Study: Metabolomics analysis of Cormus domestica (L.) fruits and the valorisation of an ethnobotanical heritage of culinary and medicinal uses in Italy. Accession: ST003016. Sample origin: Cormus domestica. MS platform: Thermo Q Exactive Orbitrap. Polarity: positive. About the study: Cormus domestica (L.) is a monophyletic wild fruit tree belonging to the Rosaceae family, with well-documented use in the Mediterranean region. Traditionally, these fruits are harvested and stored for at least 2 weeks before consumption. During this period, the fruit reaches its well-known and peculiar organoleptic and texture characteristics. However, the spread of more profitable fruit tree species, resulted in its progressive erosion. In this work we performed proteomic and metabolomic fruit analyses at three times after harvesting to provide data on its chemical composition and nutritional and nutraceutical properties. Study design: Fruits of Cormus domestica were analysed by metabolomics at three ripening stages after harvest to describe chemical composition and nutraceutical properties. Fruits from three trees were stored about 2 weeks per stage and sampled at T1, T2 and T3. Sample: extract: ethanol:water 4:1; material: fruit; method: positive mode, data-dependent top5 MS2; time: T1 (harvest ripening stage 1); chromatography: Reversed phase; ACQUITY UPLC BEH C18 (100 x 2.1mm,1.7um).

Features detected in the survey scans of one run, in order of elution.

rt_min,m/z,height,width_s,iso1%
3.55,193.0470,1.4e6,4,-
3.55,229.1545,1.1e6,11,-
3.55,284.2068,8.6e5,6,-
3.55,256.1753,6.7e5,5,-
3.55,262.1649,5.1e5,5,-
3.56,355.1023,7.8e5,5,-
3.56,193.0706,6.2e5,6,-
3.58,377.0841,2.2e6,4,17
3.58,353.0864,5.9e5,5,-
3.58,237.1095,5.1e5,5,-
3.59,541.1527,2.5e6,6,25
3.59,536.1973,1.1e6,5,25
3.59,177.0545,9.7e5,6,-
3.60,337.1257,5.0e6,5,16
3.60,225.0522,1.9e6,4,-
3.60,141.0909,1.6e6,6,-
3.60,332.1704,1.4e6,5,-
3.60,301.1257,9.2e5,5,-
3.60,285.1308,5.1e5,6,-
3.62,134.9964,4.3e6,24,-
3.62,109.0647,3.1e6,5,-
3.62,187.0966,2.0e6,4,-
3.62,123.0803,1.7e6,6,-
3.63,153.0545,6.9e5,41,-
3.63,161.9812,5.9e5,153,-
3.63,429.2094,5.8e5,3,-
3.65,446.1781,1.6e6,6,22
3.65,427.1574,8.3e5,5,-
3.65,150.0660,7.7e5,5,-
3.65,183.0988,6.3e5,6,-
3.65,167.0705,6.1e5,6,-
3.65,513.1579,5.2e5,5,-
3.66,195.0626,6.3e6,4,10
3.66,173.0811,2.2e6,4,-
3.66,155.0702,2.0e6,4,-
3.66,190.1072,1.2e6,4,-
3.66,218.1386,7.0e5,6,-
3.66,223.5926,6.8e5,6,-
3.66,205.0832,6.7e5,4,-
3.67,357.2858,4.4e6,4,18
3.67,421.1679,1.8e6,5,20
3.67,361.1103,1.0e6,4,-
3.67,379.2678,7.7e5,5,-
3.67,416.2124,6.4e5,3,-
3.67,253.1521,5.9e5,4,-
3.67,356.1550,5.2e5,3,-
3.69,231.1702,3.8e6,4,11
3.69,489.1002,3.4e6,5,21
3.69,145.0858,2.2e6,5,-
3.69,309.0944,1.9e6,5,-
3.69,287.0549,1.6e6,5,-
3.69,609.1602,1.5e6,6,31
3.69,107.0491,5.9e5,9,-
3.69,467.1183,5.5e5,4,-
3.69,227.1249,5.1e5,5,-
3.70,167.0676,2.9e6,4,-
3.70,127.0752,2.7e6,8,9
3.70,251.0889,2.3e6,5,12
3.70,331.1023,8.5e5,4,-
3.70,241.1044,7.2e5,8,-
3.70,274.1648,5.0e5,4,-
3.71,365.0842,3.3e6,11,18
3.71,281.1472,3.1e6,4,12
3.71,239.0888,1.5e6,10,-
3.71,259.1652,1.4e6,4,-
3.71,283.1628,8.6e5,7,-
3.73,265.1523,5.9e6,7,14
3.73,297.1785,3.9e6,7,14
3.73,243.1703,3.6e6,7,13
3.73,171.0653,1.4e6,5,-
3.73,379.0999,1.1e6,4,-
3.73,193.0470,6.5e5,6,-
3.74,347.1312,1.4e6,4,-
3.74,177.0545,8.5e5,5,-
3.74,269.0995,7.4e5,5,-
3.75,259.1152,2.8e6,4,-
3.75,323.0737,2.6e6,4,15
3.75,346.1496,8.4e5,4,-
3.75,211.0574,5.5e5,5,-
3.77,294.1788,6.2e6,5,13
3.77,272.1968,1.7e6,4,-
3.77,233.0783,1.4e6,3,-
3.77,343.1023,5.7e5,4,-
3.77,256.1543,5.6e5,3,-
3.78,125.0388,3.6e6,202,-
3.78,303.1414,3.2e6,4,-
3.78,123.0439,2.7e6,5,-
3.78,181.0496,2.1e6,4,-
3.78,353.1205,1.2e6,4,-
3.78,279.0839,6.8e5,3,-
3.78,234.1851,6.6e5,4,-
3.78,375.0686,5.1e5,4,-
3.79,206.1538,8.6e5,4,-
3.79,309.1308,8.5e5,4,-
3.79,255.0838,5.0e5,5,-
3.81,579.1496,6.7e6,5,32
3.81,141.0885,3.7e6,3,-
3.81,83.0854,2.9e6,4,-
3.81,601.1316,1.3e6,4,32
3.81,183.0655,8.3e5,4,-
3.81,101.0960,7.8e5,5,-
3.82,129.0521,5.4e6,176,-
3.82,351.1050,5.0e6,5,17
3.82,435.1836,9.7e5,5,-
3.82,308.1581,5.3e5,8,-
3.84,225.0731,2.8e6,5,-
3.84,198.1098,1.2e6,3,-
3.84,238.0709,9.0e5,4,-
3.84,283.1152,8.5e5,8,-
3.84,248.1492,6.7e5,5,-
3.84,531.1685,5.5e5,3,-
3.84,144.1018,5.0e5,4,-
3.85,317.1356,2.0e6,4,-
3.85,199.0575,1.3e6,5,-
3.85,156.0807,8.4e5,29,-
3.85,203.0912,5.2e5,5,-
3.86,195.0625,1.9e6,4,-
3.86,155.0701,1.5e6,4,-
3.86,571.1633,1.4e6,5,28
3.86,269.0994,1.2e6,4,-
3.86,173.0809,1.1e6,4,-
3.86,337.0893,5.2e5,3,-
3.86,566.2080,5.2e5,3,-
3.88,323.1101,4.7e6,4,15
3.88,220.1542,4.3e6,4,-
3.88,157.0859,4.1e6,4,-
3.88,115.0753,2.8e6,6,-
3.88,362.1442,2.1e6,4,-
3.88,181.0831,1.6e6,6,-
3.88,213.0522,1.6e6,4,-
3.88,125.0596,1.5e6,9,-
3.88,97.0647,1.4e6,4,-
3.88,209.1535,1.3e6,4,-
3.88,371.1674,9.9e5,3,-
3.88,318.1546,6.2e5,4,-
3.88,100.0473,5.2e5,5,-
3.88,192.1229,5.1e5,3,-
3.89,391.0997,6.1e6,4,20
3.89,367.0998,3.7e6,4,-
3.89,281.1359,2.5e6,7,16
3.89,127.0752,2.2e6,7,-
3.89,99.0804,1.2e6,41,-
3.89,206.1386,1.0e6,4,-
3.89,168.0654,8.3e5,4,-
3.89,361.1471,5.4e5,3,-
3.90,213.1123,2.3e6,3,-
3.90,258.1699,1.7e6,3,-
3.90,265.1546,7.4e5,3,-
3.90,189.1120,6.9e5,4,-
3.90,234.1699,6.5e5,4,-
3.90,203.1276,5.7e5,5,-
3.92,250.1800,4.1e6,4,20
3.92,225.1095,2.6e6,11,11
3.92,299.1464,6.4e5,4,-
3.93,207.0627,1.1e6,5,-
3.94,227.1277,4.0e6,4,-
3.94,265.1045,1.9e6,10,15
3.94,290.1962,1.7e6,3,-
3.94,262.1649,1.7e6,9,-
3.94,146.1538,5.0e5,5,-
3.96,295.1153,1.8e6,3,-
3.96,143.0337,1.5e6,5,-
3.96,281.1472,1.4e6,3,-
3.96,290.1598,1.2e6,3,-
3.96,223.1415,7.3e5,3,-
3.96,318.1911,6.5e5,3,-
3.96,260.1492,6.1e5,10,-
3.97,196.0943,6.6e6,3,-
3.97,353.0866,3.6e6,4,19
3.97,367.1363,3.1e6,3,-
3.97,135.0439,2.4e6,4,-
3.97,181.0495,2.0e6,6,-
3.97,375.0685,1.8e6,4,-
3.97,156.1018,1.5e6,3,-
3.97,174.1124,1.3e6,4,-
3.97,439.0547,1.3e6,4,-
3.97,241.1044,1.2e6,7,-
3.97,357.1518,1.1e6,3,-
3.97,333.1155,1.1e6,5,-
3.97,239.1251,1.0e6,4,-
3.97,267.0839,9.3e5,6,-
3.97,393.0581,9.2e5,3,-
3.97,285.1308,9.0e5,5,-
3.97,371.0976,8.5e5,5,-
3.97,455.0268,7.8e5,4,-
3.97,463.0212,7.0e5,3,-
3.97,128.1069,6.6e5,3,-
3.97,385.1129,6.5e5,3,-
3.97,454.0188,5.8e5,3,-
3.97,365.0839,5.6e5,3,-
3.98,239.0888,3.7e6,5,12
3.98,387.1624,1.7e6,4,-
3.98,234.1335,7.3e5,6,-
3.98,188.1280,5.8e5,4,-
4.00,165.0546,2.5e6,4,-
4.00,147.0439,2.2e6,4,-
4.00,347.1336,2.2e6,4,-
4.00,369.1155,2.0e6,4,-
4.00,179.0703,1.9e6,4,-
4.00,365.0633,1.1e6,3,-
